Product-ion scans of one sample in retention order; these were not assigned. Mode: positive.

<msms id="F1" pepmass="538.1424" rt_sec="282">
<mz>521.117 281.050 223.063 538.146 503.108 207.031 297.082 400.983 299.060 415.036</mz>
<intensity>999 999 626 542 295 271 125 112 106 91</intensity>
</msms>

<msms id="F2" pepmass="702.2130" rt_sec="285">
<mz>702.214 371.101 355.070 445.120 429.089 341.018 281.051 667.177 223.063 266.998</mz>
<intensity>999 520 501 389 388 214 144 127 112 90</intensity>
</msms>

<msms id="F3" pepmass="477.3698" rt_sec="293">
<mz>477.369 59.062 460.281 149.023 301.142 86.072 442.319 436.307 442.344 391.289</mz>
<intensity>999 239 48 18 17 16 13 11 7 6</intensity>
</msms>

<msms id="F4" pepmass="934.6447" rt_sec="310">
<mz>934.641 749.426 693.364 527.300 731.416 637.300 805.490 581.237 675.353 471.237</mz>
<intensity>999 186 115 86 73 71 64 48 46 44</intensity>
</msms>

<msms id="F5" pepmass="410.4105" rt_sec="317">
<mz>393.292 410.409 149.023 150.026 151.027 59.063 132.138 281.167 168.038 393.340</mz>
<intensity>999 933 625 558 396 336 267 103 78 71</intensity>
</msms>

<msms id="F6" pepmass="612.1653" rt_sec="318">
<mz>281.051 612.163 355.069 297.083 595.138 223.063 207.032 299.060 373.081 266.999</mz>
<intensity>999 878 843 611 266 258 141 90 87 70</intensity>
</msms>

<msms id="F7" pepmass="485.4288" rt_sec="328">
<mz>485.429 59.061 425.341 426.333 265.273 468.406 397.292 467.855 467.462 423.964</mz>
<intensity>999 266 58 36 27 21 21 18 18 17</intensity>
</msms>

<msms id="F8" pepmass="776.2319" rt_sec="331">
<mz>776.232 371.101 355.070 445.120 429.088 741.193 281.051 503.107 341.017 297.081</mz>
<intensity>999 439 411 256 237 201 189 176 160 68</intensity>
</msms>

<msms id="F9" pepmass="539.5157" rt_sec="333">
<mz>539.512 88.113 522.424 59.063 261.108 495.315 191.104 206.124 149.097 481.266</mz>
<intensity>999 348 335 91 79 57 56 46 36 31</intensity>
</msms>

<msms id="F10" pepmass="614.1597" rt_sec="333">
<mz>614.163 357.066 283.050 355.070 281.050 597.148 336.131 579.365 299.087 282.052</mz>
<intensity>999 299 291 253 227 209 174 142 133 133</intensity>
</msms>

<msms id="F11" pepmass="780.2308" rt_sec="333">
<mz>780.227 745.191 357.069 373.099 447.116 431.087 356.070 283.049 449.120 355.069</mz>
<intensity>999 128 120 117 66 57 52 52 46 46</intensity>
</msms>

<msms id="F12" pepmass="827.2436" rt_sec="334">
<mz>827.240 69.046 715.278 436.350 695.436 809.609 810.521 809.693 437.207 722.893</mz>
<intensity>999 105 39 20 19 18 15 15 15 15</intensity>
</msms>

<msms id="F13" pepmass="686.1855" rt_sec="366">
<mz>686.180 391.283 355.069 371.100 279.158 281.051 149.022 429.089 223.062 297.082</mz>
<intensity>999 699 663 541 239 217 176 105 87 85</intensity>
</msms>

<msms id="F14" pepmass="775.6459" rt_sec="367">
<mz>717.590 184.072 775.643</mz>
<intensity>999 223 166</intensity>
</msms>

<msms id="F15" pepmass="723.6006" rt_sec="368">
<mz>723.598 664.525 540.533 510.519 534.526 721.295</mz>
<intensity>999 241 114 17 14 7</intensity>
</msms>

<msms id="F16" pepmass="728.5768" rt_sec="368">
<mz>717.589 728.577 184.073 680.490 556.507 718.604 681.488 718.572 711.599</mz>
<intensity>999 419 271 247 211 145 66 34 25</intensity>
</msms>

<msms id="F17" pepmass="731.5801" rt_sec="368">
<mz>723.597 731.579 680.504 724.595 664.526 556.509 540.529 664.564 681.518 557.520</mz>
<intensity>999 329 269 228 218 200 122 57 46 46</intensity>
</msms>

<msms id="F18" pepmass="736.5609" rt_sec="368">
<mz>736.559 534.518 516.505 707.044 707.518 517.513 701.583 707.018 551.524 696.456</mz>
<intensity>999 59 48 31 27 26 25 25 20 19</intensity>
</msms>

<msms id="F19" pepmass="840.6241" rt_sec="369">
<mz>782.560 840.612 739.571 184.071 755.549 780.536 680.484</mz>
<intensity>999 122 110 96 46 38 23</intensity>
</msms>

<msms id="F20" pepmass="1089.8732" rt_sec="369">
<mz>739.574 1089.873 740.569 723.607 556.496 1069.737 680.495 680.509 723.569 722.597</mz>
<intensity>999 783 399 350 137 108 108 86 67 67</intensity>
</msms>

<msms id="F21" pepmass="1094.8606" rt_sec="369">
<mz>1094.858 739.579 740.585 736.560 737.080 739.545 741.556 781.550 734.236 706.821</mz>
<intensity>999 148 116 85 83 42 39 23 22 16</intensity>
</msms>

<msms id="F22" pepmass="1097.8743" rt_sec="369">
<mz>739.573 1097.874 680.501 740.580 740.557 740.607 556.501 680.523</mz>
<intensity>999 418 136 89 87 60 58 51</intensity>
</msms>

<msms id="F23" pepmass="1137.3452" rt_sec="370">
<mz>1137.340 739.591 740.567 1077.456 1106.855 780.579 1106.930 1075.557 556.526 681.496</mz>
<intensity>999 646 415 314 177 149 142 140 84 83</intensity>
</msms>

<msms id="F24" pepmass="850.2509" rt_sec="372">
<mz>850.253 355.071 371.102 445.121 815.217 429.090 341.019 281.051 503.108 266.999</mz>
<intensity>999 498 391 253 214 206 139 131 79 60</intensity>
</msms>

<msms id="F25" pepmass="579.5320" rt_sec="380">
<mz>301.141 579.533</mz>
<intensity>999 750</intensity>
</msms>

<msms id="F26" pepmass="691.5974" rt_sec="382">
<mz>413.266 691.602 301.141 88.113</mz>
<intensity>999 385 310 41</intensity>
</msms>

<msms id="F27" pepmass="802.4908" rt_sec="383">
<mz>802.493 715.458 532.235 445.199 463.222 223.972 413.261 713.176 580.518 786.518</mz>
<intensity>999 473 224 177 26 22 16 12 11 10</intensity>
</msms>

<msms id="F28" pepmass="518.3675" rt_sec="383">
<mz>381.297 518.373 159.064 441.325 441.302 501.370 313.284 483.357 483.381 265.258</mz>
<intensity>999 910 536 362 64 59 55 51 48 45</intensity>
</msms>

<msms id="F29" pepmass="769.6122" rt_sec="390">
<mz>580.538 579.535 752.551</mz>
<intensity>999 111 94</intensity>
</msms>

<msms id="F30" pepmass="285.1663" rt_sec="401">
<mz>285.167 155.028 229.108 142.084 181.012 165.003 173.041 59.065 184.108 225.053</mz>
<intensity>999 147 123 71 69 64 61 36 35 32</intensity>
</msms>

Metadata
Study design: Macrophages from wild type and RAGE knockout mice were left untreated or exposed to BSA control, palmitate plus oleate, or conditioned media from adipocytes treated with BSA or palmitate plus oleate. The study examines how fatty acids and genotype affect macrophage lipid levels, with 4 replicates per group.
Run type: standard
Material: lipid standards
Method: QTOF positive mode
Title: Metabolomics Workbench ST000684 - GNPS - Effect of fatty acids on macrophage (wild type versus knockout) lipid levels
